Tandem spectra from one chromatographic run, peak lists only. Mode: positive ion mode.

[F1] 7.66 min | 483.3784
174.980: 26
226.807: 30
310.168: 66
335.178: 28
371.014: 50
380.178: 28
452.242: 46
454.261: 26
463.051: 35
463.288: 34
464.032: 58
465.159: 100
466.088: 35
466.942: 27

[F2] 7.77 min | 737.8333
393.061: 12
411.130: 40
412.103: 17
429.111: 100
430.108: 23
574.238: 8
591.287: 68
592.285: 17
701.188: 10
717.149: 8
718.068: 12
719.299: 20
720.355: 12
735.425: 9

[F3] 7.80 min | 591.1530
409.190: 17
411.102: 100
427.060: 37
428.142: 26
429.244: 48
546.212: 12
553.194: 22
555.153: 24
571.278: 38
572.152: 20
572.307: 13
573.073: 20
573.301: 21
574.280: 12

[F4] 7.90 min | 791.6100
497.098: 8
502.958: 14
503.996: 6
515.144: 100
516.125: 16
659.213: 45
660.207: 14
677.484: 7
719.295: 25
731.305: 16
771.437: 15
772.478: 7
773.368: 11
774.401: 10

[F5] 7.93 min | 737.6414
477.991: 46
498.928: 45
512.097: 75
521.618: 45
552.100: 52
601.250: 52
653.523: 55
678.274: 76
689.270: 44
690.217: 51
690.805: 51
717.394: 100
718.479: 91
720.237: 48

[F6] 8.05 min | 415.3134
115.036: 4
117.062: 4
119.029: 100
120.037: 11
126.979: 4
132.995: 13
151.024: 5
187.082: 3
258.963: 6
276.915: 8
278.896: 7
294.941: 23
397.013: 22
397.991: 4

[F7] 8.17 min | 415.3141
119.051: 100
120.101: 10
126.977: 6
133.138: 11
134.038: 4
151.094: 5
246.961: 6
253.007: 3
255.065: 4
276.971: 13
294.941: 36
394.904: 3
395.968: 3
397.088: 24

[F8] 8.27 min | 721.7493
395.276: 24
436.976: 36
557.151: 40
607.022: 23
623.242: 32
635.230: 45
640.331: 38
641.960: 22
683.357: 23
701.282: 37
702.291: 50
703.311: 100
704.168: 45
704.396: 24

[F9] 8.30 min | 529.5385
326.096: 3
339.013: 4
363.088: 4
379.132: 28
380.079: 5
381.103: 100
382.102: 16
395.153: 3
397.112: 17
398.070: 4
509.185: 7
510.192: 5
511.254: 7
512.141: 3

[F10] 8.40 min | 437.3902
229.014: 4
241.032: 5
243.107: 8
278.962: 5
281.086: 5
302.944: 100
303.987: 18
337.030: 8
367.145: 4
375.052: 6
407.145: 10
417.106: 7
419.042: 13
419.195: 5

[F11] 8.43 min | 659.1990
229.948: 16
377.018: 14
395.111: 69
527.175: 33
578.353: 33
579.238: 15
580.419: 19
597.214: 15
613.200: 21
622.347: 100
623.331: 29
639.317: 21
640.356: 32
641.371: 16

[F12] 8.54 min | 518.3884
183.978: 100
184.978: 8
195.084: 1
298.897: 1
321.022: 1
423.774: 1
456.107: 1
456.927: 2
482.114: 2
498.156: 5
498.353: 4
499.183: 5
500.175: 89
501.209: 18

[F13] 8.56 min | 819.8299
339.046: 8
515.149: 100
516.136: 14
531.030: 35
531.995: 7
659.263: 59
660.257: 18
661.246: 7
719.280: 21
720.296: 6
759.381: 8
760.366: 12
799.367: 6
801.420: 7

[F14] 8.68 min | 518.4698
183.974: 33
184.986: 2
284.808: 2
346.974: 1
416.022: 1
434.961: 2
438.073: 3
441.004: 1
442.990: 1
482.193: 2
498.229: 9
499.245: 8
500.171: 100
501.128: 27

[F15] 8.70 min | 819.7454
532.165: 17
554.082: 18
554.941: 33
573.129: 26
574.148: 17
658.102: 24
659.250: 22
705.276: 100
706.460: 18
739.352: 32
766.500: 20
799.478: 24
800.477: 27
802.473: 24

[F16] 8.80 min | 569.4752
234.101: 23
280.970: 13
401.152: 47
407.090: 13
419.107: 100
420.108: 44
437.135: 52
438.036: 36
531.322: 18
548.963: 17
549.303: 23
550.249: 47
551.238: 78
552.259: 49

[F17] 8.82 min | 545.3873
329.129: 20
377.080: 24
378.116: 21
393.029: 23
395.175: 23
409.952: 26
418.899: 25
423.039: 21
487.069: 21
509.165: 24
525.104: 37
526.281: 100
527.197: 56
528.243: 68

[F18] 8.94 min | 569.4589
199.029: 12
269.083: 13
305.013: 13
401.112: 30
417.147: 37
419.167: 100
420.148: 18
436.129: 12
437.170: 70
548.990: 17
549.286: 31
550.422: 38
551.286: 96
552.236: 31

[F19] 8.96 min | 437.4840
148.899: 18
179.981: 22
183.081: 16
294.039: 17
296.050: 30
307.103: 19
309.097: 19
321.018: 32
322.136: 21
365.141: 20
377.135: 31
418.096: 17
419.121: 100
420.078: 33

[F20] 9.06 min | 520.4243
184.017: 100
184.974: 8
337.203: 2
354.053: 1
378.897: 3
400.084: 2
420.928: 2
431.167: 1
435.991: 1
459.298: 1
502.214: 91
503.203: 19

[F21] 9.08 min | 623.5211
369.120: 29
422.964: 69
424.009: 30
477.033: 26
495.134: 68
496.048: 14
507.156: 14
543.211: 14
551.131: 100
552.051: 26
569.140: 57
603.311: 15
604.229: 16
621.393: 18

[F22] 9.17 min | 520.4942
183.987: 28
502.200: 100
503.168: 28

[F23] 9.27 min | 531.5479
215.058: 1
267.084: 2
271.106: 2
287.110: 2
335.059: 2
363.132: 10
381.133: 100
382.165: 19
399.147: 17
400.097: 5
495.290: 3
512.119: 2
513.222: 26
514.195: 6

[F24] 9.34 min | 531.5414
243.057: 2
245.044: 3
267.045: 2
287.179: 2
299.054: 2
363.117: 10
364.125: 2
381.138: 100
382.146: 20
399.122: 22
400.113: 5
495.256: 2
513.228: 24
514.207: 8

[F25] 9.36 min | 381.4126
199.042: 44
213.055: 44
225.069: 34
239.024: 50
253.075: 76
255.109: 33
267.049: 50
287.083: 68
294.057: 33
295.097: 42
299.099: 48
321.140: 44
339.097: 88
363.124: 100

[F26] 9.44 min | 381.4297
159.085: 55
199.019: 50
225.064: 45
227.110: 53
239.080: 72
253.088: 77
255.072: 56
267.051: 43
281.066: 42
287.060: 81
295.095: 100
299.051: 37
339.065: 81
363.124: 94

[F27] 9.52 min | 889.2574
360.116: 18
377.208: 21
381.116: 15
421.143: 15
602.181: 23
609.336: 21
653.181: 15
726.756: 15
805.639: 74
806.358: 100
806.548: 19
807.071: 90
852.617: 14
853.613: 19

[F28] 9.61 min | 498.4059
184.004: 22
236.023: 7
349.163: 1
352.981: 3
364.147: 2
367.072: 2
415.070: 2
452.359: 1
460.972: 1
467.137: 1
478.202: 81
479.198: 28
480.210: 100
481.208: 29

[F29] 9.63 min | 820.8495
380.140: 15
381.160: 49
382.127: 13
434.023: 17
435.020: 25
532.071: 30
533.026: 100
534.011: 23
566.147: 14
664.232: 12
665.174: 51
666.190: 13
778.289: 13
779.229: 28

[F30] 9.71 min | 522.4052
183.986: 100
184.932: 4
232.991: 1
351.093: 1
417.102: 2
424.191: 1
502.206: 4
503.150: 2
504.230: 88
505.203: 15

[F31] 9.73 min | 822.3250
380.144: 9
381.176: 50
434.084: 16
435.043: 50
437.028: 7
453.065: 9
523.126: 11
531.084: 7
532.061: 20
533.022: 100
533.961: 7
567.186: 7
664.224: 7
665.193: 39

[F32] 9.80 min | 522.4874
183.967: 30
185.013: 1
502.275: 1
503.224: 1
504.244: 100
505.216: 26

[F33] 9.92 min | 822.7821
380.238: 10
381.132: 52
434.104: 15
435.037: 31
436.077: 12
437.051: 36
532.047: 18
533.055: 100
534.096: 22
665.162: 50
666.223: 20
684.488: 13
779.260: 21
802.358: 11

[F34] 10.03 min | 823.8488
423.056: 41
477.123: 24
551.173: 14
569.167: 53
623.258: 100
624.258: 27
677.313: 41
695.313: 24
751.303: 53
769.313: 64
770.324: 24
802.412: 17
803.383: 19
816.528: 15

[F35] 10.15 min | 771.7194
287.007: 10
331.039: 12
375.044: 12
419.037: 23
479.065: 12
507.127: 45
508.177: 11
523.138: 16
551.191: 10
645.308: 22
685.336: 100
686.326: 34
687.323: 11
751.412: 14

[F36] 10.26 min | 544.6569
155.017: 3
171.039: 4
172.976: 4
175.061: 11
187.040: 3
266.959: 4
375.174: 5
377.144: 100
378.112: 32
383.125: 4
393.116: 19
394.091: 5
411.109: 16
510.177: 3

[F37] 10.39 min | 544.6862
174.964: 11
269.149: 8
285.041: 11
377.156: 100
378.190: 20
393.155: 31
410.280: 8
411.075: 17
412.098: 10
471.048: 10
499.162: 7
526.108: 12
527.208: 21
529.229: 9

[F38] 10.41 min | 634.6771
234.984: 7
272.978: 4
291.047: 14
335.049: 12
336.020: 6
491.172: 7
520.223: 37
521.266: 12
529.177: 7
553.208: 8
614.404: 5
615.241: 11
617.273: 100
618.280: 24

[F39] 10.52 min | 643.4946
252.983: 3
303.043: 3
312.952: 4
383.017: 3
442.954: 71
443.964: 12
500.094: 3
583.244: 100
584.228: 23
585.251: 4
626.414: 3
627.344: 10
639.315: 7
640.432: 4

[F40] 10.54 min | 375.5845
170.959: 18
199.897: 17
207.145: 20
209.112: 13
210.959: 16
249.040: 100
251.126: 22
276.958: 24
277.959: 13
288.991: 23
289.928: 16
293.272: 13
305.334: 20
306.116: 15

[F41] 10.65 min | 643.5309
264.942: 11
301.048: 13
338.007: 11
442.942: 99
459.032: 9
515.101: 12
581.948: 10
583.193: 100
584.226: 34
585.184: 11
624.319: 13
625.422: 8
626.211: 21
627.312: 35

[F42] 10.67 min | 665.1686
435.131: 100
549.239: 33
551.199: 29
552.318: 18
567.304: 21
579.290: 38
580.308: 21
583.333: 82
584.227: 22
585.281: 35
607.287: 25
608.310: 15
647.258: 15
663.386: 86

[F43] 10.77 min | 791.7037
629.244: 8
655.282: 5
709.379: 9
710.329: 5
711.344: 12
712.337: 7
729.361: 5
737.353: 28
738.316: 17
747.383: 29
755.362: 100
756.337: 46
773.372: 85
774.336: 46

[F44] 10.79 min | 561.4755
305.055: 9
305.966: 76
306.977: 74
307.982: 14
398.086: 12
413.178: 8
426.961: 9
477.077: 40
478.074: 12
478.992: 29
513.114: 8
542.217: 34
543.270: 100
544.249: 23

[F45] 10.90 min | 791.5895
591.231: 28
613.255: 14
730.415: 22
731.395: 13
737.325: 12
747.432: 20
753.311: 100
754.260: 29
755.322: 39
756.396: 16
771.340: 50
772.474: 39
773.419: 49
774.342: 22

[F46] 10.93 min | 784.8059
575.332: 39
620.394: 66
667.223: 71
668.295: 37
669.292: 39
695.286: 100
696.324: 51
702.113: 65
724.344: 40
748.458: 45
764.401: 63
765.523: 86
766.468: 50
767.284: 49

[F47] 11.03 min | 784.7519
504.183: 63
577.219: 61
605.285: 52
620.342: 79
637.269: 73
669.198: 75
685.472: 51
695.272: 47
736.039: 48
746.323: 53
750.304: 71
764.315: 79
765.372: 100
766.457: 66

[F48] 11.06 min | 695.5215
300.905: 10
417.003: 14
443.079: 67
444.032: 13
471.037: 72
473.115: 15
613.013: 12
635.275: 100
636.337: 34
639.245: 59
640.338: 18
675.362: 22
676.375: 23
677.316: 21

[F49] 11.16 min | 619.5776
239.002: 2
265.012: 2
455.193: 2
499.259: 100
500.214: 24
501.191: 5
515.243: 2
539.252: 11
540.257: 2

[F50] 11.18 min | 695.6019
312.946: 7
313.927: 6
331.966: 4
355.055: 5
442.979: 66
443.950: 9
575.273: 4
607.252: 3
635.289: 100
636.242: 31
637.280: 6
675.350: 4
677.362: 4
691.466: 6

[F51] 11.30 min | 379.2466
131.001: 23
145.007: 24
159.019: 28
173.065: 30
184.984: 19
199.063: 36
213.040: 23
239.083: 21
253.065: 100
255.059: 21
283.096: 25
295.086: 87
296.100: 35
309.072: 71

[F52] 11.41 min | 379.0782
157.012: 21
158.984: 22
171.042: 28
199.049: 25
227.071: 26
239.036: 24
251.058: 39
253.041: 52
293.058: 100
294.169: 19
294.985: 40
297.083: 24
307.093: 24
309.103: 34

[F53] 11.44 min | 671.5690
291.991: 23
363.050: 11
377.111: 12
378.088: 14
470.963: 88
472.010: 24
560.235: 12
610.243: 15
611.239: 100
612.289: 49
613.384: 31
652.456: 21
653.225: 22
654.278: 11

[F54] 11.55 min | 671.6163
393.139: 26
459.029: 65
470.987: 100
573.272: 46
583.182: 65
587.180: 23
588.924: 24
591.311: 69
609.290: 29
611.308: 76
651.263: 41
652.334: 46
653.175: 23
654.231: 27

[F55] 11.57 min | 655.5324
313.075: 6
329.055: 4
377.104: 7
400.934: 5
513.733: 4
571.047: 17
573.100: 6
591.366: 13
592.328: 100
593.357: 87
594.328: 12
595.268: 5
610.114: 5
638.481: 4

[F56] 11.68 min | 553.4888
253.074: 3
295.092: 3
321.088: 3
361.136: 3
403.148: 56
404.178: 13
405.178: 6
419.160: 6
421.174: 100
422.164: 18
471.135: 7
472.091: 3
535.272: 32
536.317: 10

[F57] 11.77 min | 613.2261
306.905: 6
374.960: 4
410.822: 9
410.968: 4
413.022: 4
415.030: 5
463.083: 20
530.085: 8
530.745: 16
531.111: 100
532.066: 69
533.130: 20
534.034: 6
564.991: 5

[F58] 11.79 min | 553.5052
267.004: 6
309.013: 5
317.169: 6
403.142: 64
404.184: 17
419.100: 59
420.003: 19
421.147: 100
422.181: 23
437.149: 13
471.173: 7
495.142: 7
535.299: 24
536.198: 12

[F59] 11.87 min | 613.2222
285.144: 51
313.112: 59
329.104: 31
370.994: 25
415.116: 32
531.082: 100
532.126: 68
567.198: 74
568.326: 32
577.481: 72
592.333: 34
593.360: 54
594.376: 34
595.459: 62

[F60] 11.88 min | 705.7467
313.147: 100
314.150: 12
374.019: 1
375.078: 3
377.097: 2
392.995: 1
525.336: 1
548.962: 1
591.306: 67
592.296: 27
593.346: 1
685.431: 8
686.532: 5
688.376: 2

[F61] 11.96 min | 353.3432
185.022: 34
235.052: 16
236.147: 79
243.147: 33
267.241: 25
273.241: 99
294.018: 6
335.110: 100

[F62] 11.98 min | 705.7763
313.148: 30
314.042: 8
449.122: 4
524.268: 5
589.299: 5
591.317: 100
592.342: 30
667.384: 9
669.385: 6
685.416: 9
686.385: 12
687.279: 5
687.544: 4
688.360: 4

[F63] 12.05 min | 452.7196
172.147: 8
173.177: 3
184.136: 8
185.167: 1
310.252: 14
311.310: 4
312.249: 100
313.213: 27
435.105: 2

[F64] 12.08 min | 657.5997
319.123: 24
375.119: 31
380.170: 100
381.140: 21
428.985: 17
492.135: 19
559.334: 12
573.021: 17
574.263: 11
620.414: 11
637.418: 33
638.284: 17
639.262: 41
639.452: 17

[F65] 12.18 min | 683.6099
270.917: 8
428.989: 62
430.055: 8
473.168: 13
571.114: 7
602.214: 6
623.297: 50
624.321: 23
625.327: 11
647.457: 8
663.187: 7
663.429: 8
664.389: 9
666.652: 100

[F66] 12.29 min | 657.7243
270.948: 10
312.859: 6
319.020: 10
377.118: 8
400.942: 100
401.955: 14
416.037: 5
447.161: 16
573.024: 6
574.087: 6
575.153: 8
597.286: 91
598.196: 20
638.426: 10

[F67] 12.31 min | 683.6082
282.202: 5
391.123: 4
442.907: 5
598.923: 6
601.129: 7
623.226: 8
625.223: 14
645.285: 8
647.392: 4
648.586: 10
663.409: 8
664.440: 6
665.439: 5
666.648: 100

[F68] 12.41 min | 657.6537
319.077: 100
320.054: 38
375.010: 29
376.163: 30
378.082: 30
400.866: 46
569.258: 22
573.138: 23
575.065: 47
597.362: 44
628.400: 22
637.374: 23
638.344: 23
639.101: 36

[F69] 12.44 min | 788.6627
489.245: 43
531.218: 42
575.229: 34
613.265: 26
615.353: 25
689.451: 32
691.481: 100
701.478: 52
752.302: 36
768.559: 91
769.465: 50
770.522: 52
771.336: 41
786.577: 64

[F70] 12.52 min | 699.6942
252.962: 3
312.929: 7
412.882: 3
471.019: 75
471.988: 21
481.219: 3
489.137: 3
601.301: 3
617.087: 5
638.313: 3
639.303: 100
640.328: 33
641.322: 4
682.606: 9

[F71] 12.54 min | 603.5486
359.076: 36
373.007: 31
441.103: 55
487.162: 94
489.201: 49
521.259: 46
540.205: 33
541.305: 36
543.152: 36
583.368: 64
584.257: 100
585.260: 45
586.451: 46
601.333: 50

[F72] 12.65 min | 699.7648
471.011: 100
472.007: 15
611.285: 31
612.263: 8
616.990: 9
638.394: 12
639.312: 74
640.314: 35
641.162: 9
664.640: 9
679.365: 9
681.429: 13
682.335: 11
682.668: 29

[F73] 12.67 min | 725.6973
312.949: 5
413.018: 4
471.001: 83
471.994: 9
507.161: 3
542.344: 8
543.386: 6
665.357: 100
666.336: 37
667.378: 8
719.541: 10
720.493: 13
721.611: 4
722.471: 4

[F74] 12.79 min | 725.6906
470.995: 100
472.088: 22
544.278: 52
556.282: 22
561.424: 27
611.344: 31
641.117: 23
665.347: 73
666.220: 27
681.470: 28
705.583: 36
706.509: 49
707.379: 59
722.997: 30

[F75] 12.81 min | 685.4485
282.161: 8
333.095: 6
349.090: 6
373.041: 7
389.104: 8
427.029: 6
597.311: 7
603.099: 8
623.314: 7
648.540: 7
666.656: 100
667.590: 46
668.622: 9
683.348: 17

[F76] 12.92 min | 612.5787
255.129: 89
283.143: 63
284.120: 26
377.142: 100
378.127: 34
393.110: 37
499.177: 17
529.013: 17
530.096: 22
592.215: 25
592.383: 15
593.433: 27
594.288: 27
595.355: 17

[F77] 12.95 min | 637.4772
380.151: 100
381.154: 41
382.185: 42
407.143: 44
429.141: 35
553.153: 91
554.141: 42
601.324: 55
602.406: 37
603.201: 89
617.344: 61
618.486: 41
619.272: 33
630.334: 43

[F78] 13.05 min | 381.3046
145.038: 33
191.165: 27
212.939: 32
241.053: 25
265.178: 21
267.084: 22
269.241: 36
295.082: 100
295.933: 23
310.038: 89
322.897: 18
323.285: 19
338.366: 18
364.121: 19

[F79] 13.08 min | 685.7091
341.110: 10
428.983: 72
429.966: 15
475.266: 8
506.174: 15
506.705: 11
625.330: 66
626.346: 22
639.395: 18
664.458: 8
666.664: 100
667.581: 40
668.576: 9
683.333: 7

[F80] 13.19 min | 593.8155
281.157: 43
282.164: 100
296.079: 30
313.201: 14
338.117: 36
351.178: 15
354.951: 23
479.217: 34
480.161: 23
521.158: 28
522.135: 18
557.774: 16
573.386: 15
574.395: 15

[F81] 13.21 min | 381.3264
159.147: 42
172.021: 16
199.053: 44
225.022: 22
239.147: 33
267.114: 24
293.803: 31
297.053: 26
309.116: 46
332.054: 100
335.103: 31
349.116: 68
353.085: 35
362.771: 16

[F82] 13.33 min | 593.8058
271.094: 11
281.184: 30
282.189: 42
283.056: 12
309.090: 10
310.189: 33
461.170: 100
462.159: 30
509.164: 25
510.223: 10
511.142: 18
574.279: 13
575.283: 17
576.379: 9

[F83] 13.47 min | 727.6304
311.211: 5
312.907: 6
471.045: 73
472.046: 16
509.220: 3
629.272: 4
667.397: 100
668.354: 40
669.301: 6
706.416: 11
707.450: 8
708.449: 16
709.456: 6
721.573: 3

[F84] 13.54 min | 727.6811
471.009: 100
471.982: 10
545.425: 31
546.395: 10
563.431: 10
611.339: 7
667.376: 90
668.330: 22
681.321: 7
683.299: 9
692.328: 8
707.508: 15
708.480: 44
709.467: 12

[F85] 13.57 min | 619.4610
307.018: 15
308.111: 2
309.198: 100
310.244: 30
311.257: 4
320.069: 5
320.993: 5
363.017: 7
599.356: 2
600.455: 3
601.395: 3
603.129: 2
617.138: 2
617.409: 5

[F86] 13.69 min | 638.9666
283.130: 88
284.145: 10
310.306: 1
311.172: 100
312.158: 17
313.219: 1
328.135: 1
341.017: 2
356.211: 2
513.274: 1
544.303: 1
619.508: 1
621.307: 2
636.576: 2

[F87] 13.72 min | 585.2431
194.926: 21
354.078: 21
370.997: 39
398.124: 24
409.055: 22
423.041: 22
439.054: 23
453.051: 29
467.036: 100
468.070: 45
469.164: 22
471.304: 20
481.091: 23
525.117: 22

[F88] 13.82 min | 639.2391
283.124: 100
311.192: 60
312.198: 18
359.022: 8
449.066: 7
551.241: 9
557.065: 7
577.117: 11
579.457: 16
593.073: 8
601.300: 9
619.455: 11
621.468: 11
636.530: 9

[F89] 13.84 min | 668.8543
283.140: 100
284.162: 26
311.165: 98
312.264: 25
333.022: 18
375.084: 18
434.983: 27
507.174: 25
550.931: 15
551.262: 15
583.150: 18
648.247: 15
649.322: 16
651.274: 20

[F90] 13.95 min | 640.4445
227.108: 70
242.059: 25
283.094: 25
283.292: 28
311.219: 100
385.001: 25
429.084: 57
557.185: 32
601.326: 24
603.342: 30
621.381: 41
629.063: 45
629.284: 28
629.531: 29

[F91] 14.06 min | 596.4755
227.002: 32
314.284: 70
404.460: 38
405.239: 52
477.138: 32
549.210: 100
550.268: 49
551.284: 52
561.272: 50
563.179: 34
577.347: 80
578.468: 44
579.390: 31
594.462: 64

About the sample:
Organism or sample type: Fungi
MS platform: amaZon X
Preparation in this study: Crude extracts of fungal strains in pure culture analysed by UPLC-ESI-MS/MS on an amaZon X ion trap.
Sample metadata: setting: root endosphere isolate; material: crude extract of pure fungal culture; method: UPLC-ESI-MS/MS, amaZon X
Project: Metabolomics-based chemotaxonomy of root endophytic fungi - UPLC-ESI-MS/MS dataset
